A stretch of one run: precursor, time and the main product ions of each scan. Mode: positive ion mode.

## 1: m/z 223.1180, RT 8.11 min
mz[55.9613]=399
mz[56.0728]=328
mz[91.0576]=485
mz[151.1120]=491
mz[171.0136]=859
mz[175.9376]=384
mz[177.9555]=373
mz[197.0655]=690
mz[205.0620]=999

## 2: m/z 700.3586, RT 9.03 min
mz[57.0073]=62
mz[62.0298]=54
mz[134.1225]=43
mz[220.0361]=192
mz[268.0971]=999
mz[286.1067]=143
mz[314.1388]=190
mz[364.3511]=56
mz[376.8795]=52

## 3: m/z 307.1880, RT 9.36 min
mz[90.9770]=81
mz[91.0764]=54
mz[123.9545]=59
mz[160.8399]=59
mz[229.0010]=127
mz[307.1879]=999

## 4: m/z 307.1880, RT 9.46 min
mz[81.0701]=21
mz[90.9769]=81
mz[159.1180]=27
mz[167.9854]=22
mz[214.9862]=40
mz[217.0809]=41
mz[217.1019]=195
mz[229.0003]=46
mz[289.1800]=235
mz[303.3317]=43
mz[307.1881]=999

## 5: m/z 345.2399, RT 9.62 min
mz[75.9636]=61
mz[94.9296]=55
mz[103.8531]=70
mz[345.2401]=999

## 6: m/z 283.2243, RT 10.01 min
mz[57.0704]=32
mz[69.0704]=62
mz[81.0706]=29
mz[89.0601]=36
mz[89.8986]=28
mz[97.1018]=34
mz[155.1407]=31
mz[162.9001]=26
mz[208.8823]=30
mz[231.9003]=43
mz[268.9782]=81
mz[283.2250]=999

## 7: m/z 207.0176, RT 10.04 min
mz[57.0705]=28
mz[80.9483]=54
mz[95.0860]=50
mz[109.1015]=49
mz[115.9643]=999
mz[116.9717]=83
mz[121.0649]=50
mz[123.0799]=46
mz[133.9747]=390
mz[147.1168]=45
mz[156.9900]=75
mz[165.9902]=35
mz[184.0013]=139
mz[189.1640]=38

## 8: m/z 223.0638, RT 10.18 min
mz[95.0855]=635
mz[101.9811]=398
mz[205.0618]=999
mz[209.0099]=528

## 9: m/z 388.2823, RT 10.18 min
mz[74.0968]=198
mz[184.8888]=195
mz[224.2583]=77
mz[388.2834]=999

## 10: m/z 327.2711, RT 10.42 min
mz[55.0548]=23
mz[57.0708]=25
mz[61.0112]=20
mz[69.0705]=35
mz[77.0059]=389
mz[81.0704]=32
mz[83.0859]=37
mz[89.0601]=33
mz[90.9766]=30
mz[93.0369]=23
mz[95.0163]=999
mz[95.0858]=32
mz[98.9845]=33
mz[109.1013]=26
mz[113.0267]=32
mz[118.0322]=71
mz[173.0984]=21
mz[254.9379]=22
mz[257.0416]=25
mz[309.2624]=39
mz[327.2710]=131

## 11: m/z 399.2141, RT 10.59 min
mz[88.1110]=132
mz[196.0027]=148
mz[217.2019]=999
mz[277.0108]=118
mz[303.3144]=285
mz[303.3520]=142
mz[315.1556]=200
mz[399.2120]=451

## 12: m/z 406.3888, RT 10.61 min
mz[74.0971]=999
mz[135.0031]=60
mz[217.0675]=58
mz[217.0932]=356
mz[303.3309]=103

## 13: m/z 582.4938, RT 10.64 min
mz[57.0706]=74
mz[74.0971]=999
mz[146.1684]=61
mz[303.3281]=108
mz[553.0197]=59

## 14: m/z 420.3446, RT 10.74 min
mz[57.9867]=41
mz[74.0969]=164
mz[150.0155]=53
mz[166.7903]=50
mz[209.0193]=50
mz[214.9613]=49
mz[220.1124]=120
mz[220.1344]=60
mz[281.1916]=45
mz[420.3439]=999

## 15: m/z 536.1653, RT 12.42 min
mz[55.0666]=50
mz[67.8871]=48
mz[73.0473]=201
mz[91.0579]=260
mz[104.9290]=67
mz[149.0449]=99
mz[167.0552]=567
mz[223.0645]=53
mz[224.2489]=83
mz[225.0409]=63
mz[239.0945]=97
mz[281.0501]=109
mz[283.0307]=68
mz[299.0616]=999
mz[344.9757]=225
mz[359.0287]=139
mz[415.0329]=138
mz[516.4634]=57

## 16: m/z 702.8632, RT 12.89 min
mz[90.9772]=625
mz[147.0256]=59
mz[158.9641]=569
mz[226.9515]=999
mz[239.9892]=57
mz[303.3279]=131
mz[365.2650]=57
mz[577.7186]=64
mz[630.3707]=79
mz[634.3616]=70

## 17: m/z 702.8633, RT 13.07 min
mz[89.9103]=53
mz[90.9771]=586
mz[158.9639]=652
mz[224.2835]=107
mz[226.9515]=999
mz[303.0467]=56

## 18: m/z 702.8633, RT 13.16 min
mz[66.0787]=54
mz[90.9772]=844
mz[102.0966]=60
mz[158.9640]=641
mz[188.8532]=63
mz[222.2516]=65
mz[226.9514]=999
mz[303.3303]=173
mz[343.7450]=61
mz[671.3314]=71

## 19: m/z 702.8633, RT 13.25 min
mz[90.9772]=833
mz[158.9645]=612
mz[226.9516]=999
mz[303.3259]=144
mz[362.9240]=58

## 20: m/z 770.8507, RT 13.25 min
mz[90.9771]=521
mz[158.9643]=496
mz[219.9021]=153
mz[226.9516]=999
mz[362.9275]=104
mz[367.8113]=51
mz[483.3648]=56

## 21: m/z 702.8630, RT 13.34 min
mz[90.9771]=701
mz[158.9640]=632
mz[226.9514]=999
mz[303.3406]=110
mz[544.6162]=58
mz[598.9863]=56

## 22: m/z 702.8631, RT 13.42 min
mz[65.9690]=34
mz[90.9770]=446
mz[155.8254]=37
mz[158.9639]=484
mz[190.8250]=41
mz[218.8683]=33
mz[226.9269]=69
mz[226.9514]=999
mz[303.3128]=55
mz[362.9228]=46
mz[666.0059]=40

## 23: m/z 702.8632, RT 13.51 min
mz[90.9771]=609
mz[158.9640]=559
mz[167.8721]=42
mz[226.9515]=999
mz[303.3206]=69
mz[423.0241]=45
mz[430.4722]=44
mz[560.7111]=44

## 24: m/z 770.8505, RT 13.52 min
mz[90.9771]=604
mz[158.9646]=494
mz[226.9512]=999
mz[233.7312]=68
mz[237.9931]=68
mz[261.2350]=66
mz[272.8030]=63
mz[303.3053]=113
mz[303.3442]=120
mz[362.9247]=82

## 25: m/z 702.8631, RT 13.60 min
mz[71.9457]=45
mz[79.9987]=42
mz[84.0257]=38
mz[84.9481]=35
mz[90.9771]=547
mz[158.9641]=431
mz[203.2017]=40
mz[226.9516]=999
mz[303.3350]=111
mz[362.9263]=56
mz[380.0266]=39
mz[386.8951]=47
mz[560.1693]=43

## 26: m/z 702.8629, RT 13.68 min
mz[66.9606]=48
mz[90.9771]=703
mz[158.9642]=551
mz[224.8834]=80
mz[226.9513]=999
mz[361.6718]=50
mz[390.3098]=64
mz[625.5892]=62

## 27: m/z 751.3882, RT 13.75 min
mz[62.0941]=29
mz[217.0753]=255
mz[239.0842]=39
mz[303.3216]=58
mz[412.1401]=35
mz[631.4399]=276
mz[751.3889]=999

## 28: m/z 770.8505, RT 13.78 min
mz[90.9771]=521
mz[158.9641]=464
mz[224.2327]=74
mz[226.9514]=999
mz[315.0869]=46
mz[362.9269]=118
mz[369.7889]=57
mz[405.0416]=43

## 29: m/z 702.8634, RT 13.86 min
mz[90.9771]=691
mz[158.9641]=621
mz[226.9514]=999
mz[303.3297]=118
mz[343.4068]=43
mz[362.9216]=59

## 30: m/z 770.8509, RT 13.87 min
mz[54.9627]=50
mz[90.9771]=472
mz[157.8300]=55
mz[158.9644]=380
mz[226.9514]=999
mz[303.3150]=65
mz[362.9279]=117

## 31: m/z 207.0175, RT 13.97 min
mz[115.9643]=999
mz[116.9722]=87
mz[133.9747]=374
mz[142.9750]=30
mz[156.9908]=59
mz[165.9910]=34
mz[184.0016]=126

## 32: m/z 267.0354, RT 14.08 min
mz[52.9949]=133
mz[73.0474]=956
mz[91.0579]=999
mz[95.0859]=162
mz[120.8930]=193
mz[159.0208]=158
mz[213.0291]=219
mz[218.9740]=706
mz[229.0025]=337
mz[231.0417]=188
mz[249.0508]=349
mz[252.9823]=384
mz[265.0196]=318

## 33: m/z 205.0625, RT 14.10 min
mz[55.0186]=518
mz[93.0111]=47
mz[109.0757]=60
mz[131.9744]=89
mz[149.0228]=57
mz[154.9906]=47
mz[159.0568]=45
mz[187.0518]=522
mz[188.1187]=71
mz[205.0624]=999

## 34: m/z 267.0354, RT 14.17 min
mz[73.0474]=999
mz[91.0578]=971
mz[123.0595]=41
mz[164.0940]=42
mz[211.0267]=73
mz[225.0423]=56
mz[227.0222]=109
mz[229.0014]=387
mz[247.0128]=49
mz[250.9701]=59
mz[251.0039]=88
mz[252.9835]=258
mz[265.0201]=165
mz[267.0344]=219

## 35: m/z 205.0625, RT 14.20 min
mz[55.0185]=622
mz[111.0205]=83
mz[111.0798]=39
mz[149.0362]=48
mz[162.1016]=66
mz[167.0547]=54
mz[181.9863]=36
mz[187.0517]=560
mz[205.0623]=999

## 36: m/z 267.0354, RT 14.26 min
mz[55.0549]=33
mz[73.0474]=977
mz[75.0265]=28
mz[81.0704]=42
mz[91.0579]=999
mz[95.0862]=34
mz[102.0646]=30
mz[140.0752]=35
mz[211.0278]=68
mz[225.0427]=87
mz[227.0220]=141
mz[229.0011]=305
mz[247.0121]=45
mz[248.2646]=29
mz[249.0511]=30
mz[250.9730]=30
mz[251.0049]=94
mz[252.9830]=270
mz[265.0200]=204
mz[267.0341]=191

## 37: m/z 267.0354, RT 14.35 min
mz[71.0862]=34
mz[73.0474]=997
mz[83.8671]=33
mz[91.0579]=999
mz[99.0120]=32
mz[211.0276]=40
mz[219.8798]=35
mz[225.0435]=91
mz[227.0222]=105
mz[229.0017]=348
mz[247.0121]=56
mz[251.0048]=99
mz[252.9831]=281
mz[265.0192]=197
mz[267.0346]=262

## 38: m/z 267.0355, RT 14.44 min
mz[56.0140]=34
mz[71.0499]=29
mz[73.0474]=970
mz[89.0598]=31
mz[91.0579]=999
mz[176.7945]=31
mz[181.8997]=30
mz[211.0264]=67
mz[225.0421]=70
mz[227.0220]=98
mz[229.0019]=356
mz[247.0141]=37
mz[248.9888]=72
mz[251.0043]=94
mz[252.9829]=255
mz[265.0193]=221
mz[267.0337]=235

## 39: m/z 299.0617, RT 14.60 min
mz[55.0548]=296
mz[57.0705]=999
mz[67.0547]=746
mz[69.0704]=653
mz[71.0859]=653
mz[74.0969]=555
mz[81.0703]=697
mz[83.0858]=456
mz[85.0652]=406
mz[85.1017]=252
mz[95.0857]=953
mz[97.1013]=368
mz[107.0856]=390
mz[109.1013]=459
mz[285.0273]=818
mz[299.0603]=459

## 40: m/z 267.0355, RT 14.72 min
mz[73.0474]=999
mz[75.0266]=33
mz[91.0578]=984
mz[95.0860]=46
mz[211.0271]=65
mz[225.0417]=81
mz[227.0210]=112
mz[229.0014]=373
mz[247.0122]=48
mz[248.9902]=42
mz[249.0521]=65
mz[251.0047]=74
mz[251.8029]=40
mz[252.9839]=211
mz[261.8877]=41
mz[262.2582]=36
mz[265.0195]=225
mz[267.0353]=241

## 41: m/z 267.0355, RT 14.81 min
mz[67.9352]=45
mz[73.0474]=842
mz[81.0699]=34
mz[91.0578]=999
mz[201.0037]=37
mz[203.8805]=70
mz[211.0277]=44
mz[227.0220]=104
mz[229.0013]=340
mz[247.0118]=87
mz[249.0515]=79
mz[251.0042]=74
mz[252.9825]=244
mz[265.0189]=207
mz[267.0341]=179

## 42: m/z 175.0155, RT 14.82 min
mz[55.0186]=999
mz[67.0729]=27
mz[70.0659]=29
mz[71.0607]=25
mz[72.0812]=35
mz[83.0610]=24
mz[92.9008]=54
mz[105.0441]=28
mz[107.0607]=32
mz[133.9296]=51
mz[134.0714]=70
mz[135.0795]=46
mz[147.0199]=63
mz[148.0876]=47
mz[151.9384]=122
mz[175.0158]=420

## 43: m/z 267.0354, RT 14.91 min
mz[64.0193]=25
mz[73.0474]=870
mz[75.0269]=41
mz[91.0579]=999
mz[93.1111]=28
mz[95.0865]=27
mz[114.0734]=32
mz[191.1468]=29
mz[225.0421]=53
mz[227.0217]=85
mz[229.0016]=347
mz[240.9463]=31
mz[247.0125]=56
mz[248.9904]=38
mz[251.0040]=53
mz[252.9839]=288
mz[265.0193]=197
mz[267.0355]=217

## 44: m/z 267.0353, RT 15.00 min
mz[59.0321]=21
mz[73.0474]=999
mz[77.0422]=22
mz[91.0579]=938
mz[95.0859]=32
mz[183.1273]=21
mz[186.7998]=22
mz[192.9827]=27
mz[211.0261]=60
mz[223.0275]=23
mz[225.0417]=76
mz[227.0237]=101
mz[229.0016]=372
mz[247.0120]=75
mz[248.9908]=34
mz[251.0038]=52
mz[252.9833]=243
mz[265.0192]=206
mz[267.0338]=187

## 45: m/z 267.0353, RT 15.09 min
mz[59.0320]=24
mz[73.0474]=999
mz[91.0578]=970
mz[93.0374]=24
mz[114.0737]=33
mz[192.9822]=24
mz[211.0268]=71
mz[225.0427]=48
mz[227.0218]=94
mz[229.0016]=387
mz[240.9468]=22
mz[247.0118]=75
mz[248.9905]=28
mz[250.9721]=20
mz[251.0041]=58
mz[251.9754]=31
mz[252.9833]=220
mz[265.0200]=176
mz[267.0348]=187

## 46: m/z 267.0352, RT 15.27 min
mz[61.0115]=22
mz[73.0474]=940
mz[75.0270]=21
mz[91.0578]=999
mz[114.0743]=26
mz[211.0280]=61
mz[225.0434]=53
mz[227.0227]=90
mz[229.0011]=397
mz[240.9471]=22
mz[247.0124]=63
mz[248.9899]=33
mz[250.9708]=35
mz[251.0041]=90
mz[252.9834]=271
mz[265.0203]=205
mz[267.0341]=192

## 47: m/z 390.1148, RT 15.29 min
mz[55.0106]=36
mz[80.0315]=40
mz[116.0987]=41
mz[237.9280]=37
mz[266.9989]=83
mz[269.0150]=50
mz[283.0302]=999
mz[285.0114]=79
mz[285.0459]=619
mz[301.0395]=110

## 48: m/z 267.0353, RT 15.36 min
mz[73.0474]=904
mz[75.0274]=41
mz[91.0578]=999
mz[211.0271]=73
mz[218.2390]=103
mz[225.0430]=64
mz[227.0226]=85
mz[229.0015]=389
mz[240.9483]=33
mz[247.0114]=87
mz[248.9897]=56
mz[250.9728]=21
mz[251.0046]=65
mz[252.9831]=281
mz[265.0196]=175
mz[267.0348]=199

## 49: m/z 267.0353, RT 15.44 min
mz[61.0111]=25
mz[73.0474]=901
mz[75.0266]=24
mz[91.0579]=999
mz[145.1277]=22
mz[192.9820]=28
mz[211.0265]=49
mz[220.0919]=57
mz[220.1135]=24
mz[225.0420]=52
mz[227.0227]=140
mz[229.0016]=348
mz[234.9702]=22
mz[240.9477]=24
mz[247.0118]=90
mz[248.9883]=30
mz[249.1582]=23
mz[251.0035]=76
mz[252.9835]=229
mz[253.8742]=22
mz[265.0197]=202
mz[267.0336]=234

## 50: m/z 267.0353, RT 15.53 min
mz[61.0109]=26
mz[73.0474]=916
mz[75.0269]=29
mz[91.0578]=999
mz[211.0270]=43
mz[220.1068]=55
mz[225.0430]=59
mz[227.0213]=120
mz[229.0016]=375
mz[240.9461]=21
mz[247.0115]=54
mz[250.9721]=21
mz[251.0045]=58
mz[252.9832]=255
mz[265.0188]=210
mz[267.0342]=181

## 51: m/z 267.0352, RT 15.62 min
mz[59.0320]=24
mz[73.0474]=882
mz[75.0272]=22
mz[91.0578]=999
mz[114.0737]=29
mz[192.9832]=25
mz[211.0272]=67
mz[218.9624]=60
mz[225.0434]=70
mz[227.0222]=109
mz[229.0015]=352
mz[240.9472]=37
mz[247.0121]=68
mz[248.9901]=41
mz[250.9740]=38
mz[251.0033]=46
mz[252.0150]=22
mz[252.9833]=245
mz[265.0195]=191
mz[267.0348]=182

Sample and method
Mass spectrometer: Q Exactive HF
Preparation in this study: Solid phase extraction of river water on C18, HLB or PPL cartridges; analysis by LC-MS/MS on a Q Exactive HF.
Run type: pooled QC
Title: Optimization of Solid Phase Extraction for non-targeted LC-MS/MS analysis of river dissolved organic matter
